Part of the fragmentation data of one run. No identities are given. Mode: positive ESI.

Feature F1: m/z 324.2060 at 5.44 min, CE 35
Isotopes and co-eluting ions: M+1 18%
mz:213.0477 ab:2 | mz:268.1698 ab:25 | mz:269.1815 ab:100 | mz:307.2097 ab:3

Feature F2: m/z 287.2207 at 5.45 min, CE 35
mz:95.0249 ab:5 | mz:132.9631 ab:10 | mz:141.1777 ab:14 | mz:174.8771 ab:38 | mz:177.1514 ab:16 | mz:187.0436 ab:15 | mz:189.0625 ab:17 | mz:198.0049 ab:3 | mz:199.0947 ab:34 | mz:201.0033 ab:13 | mz:203.1761 ab:19 | mz:205.0580 ab:11 | mz:225.2854 ab:28 | mz:226.8755 ab:18 | mz:231.1263 ab:20 | mz:241.1201 ab:35 | mz:243.0533 ab:8 | mz:245.7711 ab:62 | mz:247.0466 ab:9 | mz:249.2566 ab:23 | mz:259.0108 ab:20 | mz:259.8969 ab:5 | mz:267.1813 ab:6 | mz:269.2139 ab:100 | mz:270.1634 ab:12

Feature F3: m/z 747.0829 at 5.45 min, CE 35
mz:512.8693 ab:41 | mz:541.6270 ab:33 | mz:576.5015 ab:31 | mz:659.8408 ab:74 | mz:683.9254 ab:78 | mz:704.7236 ab:50 | mz:729.2839 ab:100 | mz:737.7186 ab:18

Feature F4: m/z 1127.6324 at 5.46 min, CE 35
mz:467.0583 ab:50 | mz:590.1134 ab:100

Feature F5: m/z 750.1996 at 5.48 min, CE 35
mz:427.7214 ab:11 | mz:735.9228 ab:100

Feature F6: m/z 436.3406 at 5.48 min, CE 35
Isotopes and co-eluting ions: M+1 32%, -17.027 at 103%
mz:289.8902 ab:2 | mz:293.1937 ab:2 | mz:318.9765 ab:2 | mz:388.1402 ab:2 | mz:390.8745 ab:100 | mz:394.6769 ab:5 | mz:408.3664 ab:3 | mz:414.8131 ab:3 | mz:421.8463 ab:2

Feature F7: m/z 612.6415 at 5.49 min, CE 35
mz:355.3448 ab:20 | mz:373.1980 ab:43 | mz:445.4788 ab:20 | mz:563.7612 ab:40 | mz:565.8990 ab:24 | mz:586.0688 ab:62 | mz:589.0433 ab:100

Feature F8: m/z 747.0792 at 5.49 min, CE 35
mz:589.1161 ab:70 | mz:650.6292 ab:86 | mz:700.2380 ab:100

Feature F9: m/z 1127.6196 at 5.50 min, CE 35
mz:770.1218 ab:32 | mz:983.2296 ab:57 | mz:1109.3992 ab:100

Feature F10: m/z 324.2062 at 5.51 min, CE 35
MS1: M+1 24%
mz:212.1695 ab:2 | mz:268.2031 ab:100

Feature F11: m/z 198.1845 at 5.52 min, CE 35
mz:71.0685 ab:15 | mz:81.0533 ab:25 | mz:106.9853 ab:42 | mz:121.0428 ab:66 | mz:122.9092 ab:10 | mz:142.1540 ab:20 | mz:153.0644 ab:15 | mz:154.9395 ab:8 | mz:156.1930 ab:19 | mz:156.9007 ab:100 | mz:169.8322 ab:6

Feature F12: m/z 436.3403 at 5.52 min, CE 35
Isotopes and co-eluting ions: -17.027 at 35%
mz:148.9413 ab:2 | mz:259.2964 ab:4 | mz:260.1969 ab:3 | mz:278.9716 ab:4 | mz:326.8268 ab:5 | mz:390.9706 ab:100 | mz:395.2140 ab:2 | mz:418.1047 ab:4

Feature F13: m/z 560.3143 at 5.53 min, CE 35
mz:480.9907 ab:11 | mz:484.1269 ab:45 | mz:514.2688 ab:24 | mz:518.9868 ab:100 | mz:532.1260 ab:19 | mz:537.3382 ab:45 | mz:540.2403 ab:15 | mz:542.6122 ab:27

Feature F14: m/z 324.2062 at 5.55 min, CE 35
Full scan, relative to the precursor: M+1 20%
mz:268.2155 ab:100

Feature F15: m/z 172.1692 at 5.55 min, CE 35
mz:112.8555 ab:10 | mz:130.8632 ab:100 | mz:148.8591 ab:3 | mz:154.0132 ab:31

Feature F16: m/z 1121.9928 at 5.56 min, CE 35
mz:455.0502 ab:7 | mz:503.4650 ab:12 | mz:554.2925 ab:4 | mz:644.2265 ab:6 | mz:666.3835 ab:11 | mz:667.3370 ab:14 | mz:678.3291 ab:4 | mz:765.9728 ab:13 | mz:777.5029 ab:4 | mz:778.2134 ab:19 | mz:779.3071 ab:4 | mz:790.0264 ab:17 | mz:857.8792 ab:3 | mz:870.0916 ab:3 | mz:878.1891 ab:51 | mz:879.1569 ab:13 | mz:890.0785 ab:34 | mz:891.1840 ab:3 | mz:898.9923 ab:5 | mz:970.9954 ab:7 | mz:979.4601 ab:4 | mz:990.0876 ab:100 | mz:991.1552 ab:25 | mz:1009.3228 ab:4 | mz:1011.0695 ab:9 | mz:1037.2344 ab:5 | mz:1084.9846 ab:3 | mz:1122.0007 ab:79

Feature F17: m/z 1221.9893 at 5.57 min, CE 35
mz:340.0144 ab:15 | mz:776.0558 ab:12 | mz:778.1572 ab:18 | mz:878.1425 ab:12 | mz:890.5178 ab:23 | mz:978.5459 ab:15 | mz:990.1245 ab:86 | mz:991.1125 ab:55 | mz:1070.0841 ab:23 | mz:1090.1545 ab:100 | mz:1091.0430 ab:9

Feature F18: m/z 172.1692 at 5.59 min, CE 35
mz:70.9639 ab:6 | mz:97.0564 ab:2 | mz:113.0884 ab:25 | mz:121.0423 ab:4 | mz:130.9337 ab:100

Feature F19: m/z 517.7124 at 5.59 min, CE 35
mz:272.1832 ab:27 | mz:273.9517 ab:36 | mz:303.2125 ab:100 | mz:371.2098 ab:27 | mz:471.4135 ab:73 | mz:473.8129 ab:29 | mz:475.0657 ab:45 | mz:476.2963 ab:19 | mz:500.0599 ab:35 | mz:501.0021 ab:26

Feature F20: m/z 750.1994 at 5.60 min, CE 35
mz:201.1944 ab:8 | mz:406.0094 ab:7 | mz:624.7853 ab:13 | mz:662.9412 ab:95 | mz:663.5995 ab:69 | mz:686.0335 ab:18 | mz:704.1849 ab:25 | mz:704.9784 ab:45 | mz:708.7061 ab:100 | mz:713.0901 ab:29

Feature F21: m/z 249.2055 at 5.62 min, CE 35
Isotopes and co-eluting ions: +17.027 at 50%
mz:100.9466 ab:3 | mz:114.8908 ab:39 | mz:159.1111 ab:3 | mz:172.9030 ab:100 | mz:174.9783 ab:9 | mz:191.1247 ab:4 | mz:193.2166 ab:4 | mz:203.0456 ab:6 | mz:207.8763 ab:3 | mz:221.0223 ab:2 | mz:231.0069 ab:14

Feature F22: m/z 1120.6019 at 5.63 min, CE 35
mz:404.8179 ab:67 | mz:527.7324 ab:49 | mz:804.5861 ab:38 | mz:854.5583 ab:12 | mz:890.2777 ab:26 | mz:926.8104 ab:65 | mz:989.8967 ab:100

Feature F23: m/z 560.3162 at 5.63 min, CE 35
mz:433.0664 ab:100 | mz:515.8738 ab:24 | mz:519.7308 ab:15 | mz:523.7419 ab:14 | mz:531.5477 ab:77 | mz:535.8811 ab:48 | mz:536.7648 ab:86 | mz:543.0242 ab:16

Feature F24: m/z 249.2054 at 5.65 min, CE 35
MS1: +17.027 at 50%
mz:100.8743 ab:7 | mz:114.9673 ab:25 | mz:172.9319 ab:100 | mz:174.1822 ab:2 | mz:174.8046 ab:19 | mz:188.8869 ab:2 | mz:193.0195 ab:3 | mz:203.0475 ab:6 | mz:207.9186 ab:4 | mz:208.9666 ab:3 | mz:217.0071 ab:2 | mz:220.9242 ab:5 | mz:230.7990 ab:15

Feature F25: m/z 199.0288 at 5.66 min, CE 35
mz:69.0123 ab:52 | mz:70.0902 ab:2 | mz:71.9946 ab:7 | mz:80.0909 ab:8 | mz:81.0124 ab:42 | mz:82.0664 ab:14 | mz:83.0339 ab:46 | mz:84.0600 ab:10 | mz:86.8944 ab:3 | mz:92.9279 ab:19 | mz:94.9380 ab:12 | mz:96.0522 ab:4 | mz:97.0145 ab:42 | mz:100.0491 ab:26 | mz:107.1160 ab:12 | mz:107.9619 ab:8 | mz:110.1443 ab:26 | mz:111.0766 ab:52 | mz:113.8675 ab:13 | mz:115.1278 ab:4 | mz:116.9616 ab:15 | mz:123.0221 ab:3 | mz:124.1514 ab:4 | mz:126.1498 ab:14 | mz:128.1075 ab:11 | mz:135.9007 ab:7 | mz:139.9677 ab:5 | mz:142.1238 ab:5 | mz:157.1637 ab:18 | mz:157.9533 ab:100 | mz:160.8693 ab:8 | mz:163.0367 ab:34 | mz:180.1327 ab:14 | mz:181.0999 ab:95

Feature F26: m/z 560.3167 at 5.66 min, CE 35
mz:434.9879 ab:58 | mz:494.1229 ab:100 | mz:501.2338 ab:42 | mz:502.9645 ab:13 | mz:508.1594 ab:76 | mz:514.0392 ab:61 | mz:519.0136 ab:61 | mz:525.0196 ab:44 | mz:541.3484 ab:96 | mz:542.4297 ab:47

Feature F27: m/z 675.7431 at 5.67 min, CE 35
mz:379.1094 ab:63 | mz:464.9514 ab:53 | mz:515.1797 ab:26 | mz:528.1875 ab:22 | mz:630.4046 ab:95 | mz:635.0590 ab:100 | mz:657.4094 ab:20 | mz:667.1133 ab:43 | mz:671.4886 ab:73

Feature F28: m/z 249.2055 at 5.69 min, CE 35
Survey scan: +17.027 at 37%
mz:114.8581 ab:26 | mz:116.9284 ab:8 | mz:172.9251 ab:100 | mz:175.1266 ab:4 | mz:203.2356 ab:4 | mz:208.1769 ab:5 | mz:228.9183 ab:3 | mz:231.0250 ab:7

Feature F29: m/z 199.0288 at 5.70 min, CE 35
mz:78.9105 ab:10 | mz:81.0399 ab:29 | mz:83.0076 ab:13 | mz:84.9640 ab:14 | mz:92.8721 ab:11 | mz:95.0256 ab:20 | mz:97.0468 ab:17 | mz:99.9931 ab:17 | mz:106.9841 ab:6 | mz:110.9752 ab:21 | mz:120.8479 ab:7 | mz:125.0150 ab:8 | mz:127.9635 ab:14 | mz:129.1317 ab:9 | mz:136.8508 ab:8 | mz:142.0208 ab:7 | mz:153.0400 ab:3 | mz:157.8929 ab:100 | mz:163.0193 ab:21 | mz:171.1376 ab:8 | mz:181.1128 ab:55

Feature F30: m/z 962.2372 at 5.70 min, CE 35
mz:925.8923 ab:100

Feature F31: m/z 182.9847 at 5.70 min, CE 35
mz:141.9316 ab:100 | mz:159.7965 ab:3

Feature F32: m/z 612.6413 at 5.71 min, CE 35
mz:486.4031 ab:12 | mz:565.9864 ab:12 | mz:571.2956 ab:39 | mz:572.2752 ab:7 | mz:576.6572 ab:24 | mz:593.9637 ab:94 | mz:595.0539 ab:100 | mz:599.0932 ab:54

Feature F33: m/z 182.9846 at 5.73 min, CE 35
mz:141.8340 ab:100 | mz:159.8305 ab:3

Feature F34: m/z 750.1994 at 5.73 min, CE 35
mz:459.4821 ab:44 | mz:663.2173 ab:100 | mz:714.4966 ab:56 | mz:731.3612 ab:22

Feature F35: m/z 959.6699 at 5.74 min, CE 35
mz:916.9161 ab:37 | mz:928.9500 ab:100 | mz:943.7615 ab:7 | mz:950.2504 ab:24

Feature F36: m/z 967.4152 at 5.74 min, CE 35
mz:927.5054 ab:40 | mz:957.5710 ab:100

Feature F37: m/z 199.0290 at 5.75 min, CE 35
mz:82.9771 ab:11 | mz:95.9053 ab:10 | mz:97.0458 ab:30 | mz:99.8661 ab:6 | mz:106.8902 ab:3 | mz:108.1166 ab:4 | mz:111.1330 ab:13 | mz:121.9310 ab:6 | mz:128.0370 ab:8 | mz:135.1141 ab:4 | mz:142.0593 ab:9 | mz:158.0628 ab:100 | mz:163.1031 ab:8 | mz:181.0233 ab:78 | mz:184.1471 ab:3

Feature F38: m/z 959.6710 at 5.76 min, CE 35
mz:365.7894 ab:77 | mz:727.2685 ab:100

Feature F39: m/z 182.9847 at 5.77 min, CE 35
mz:141.9270 ab:100

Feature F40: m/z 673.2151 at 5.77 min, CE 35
mz:273.1729 ab:100 | mz:488.4363 ab:45 | mz:514.8864 ab:66 | mz:568.3988 ab:50 | mz:626.5657 ab:24 | mz:632.0886 ab:61 | mz:649.8034 ab:42 | mz:660.2567 ab:88 | mz:666.5683 ab:92

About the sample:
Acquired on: LTQ-FT (Thermo Fisher Scientific)
This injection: blank or medium control
Project: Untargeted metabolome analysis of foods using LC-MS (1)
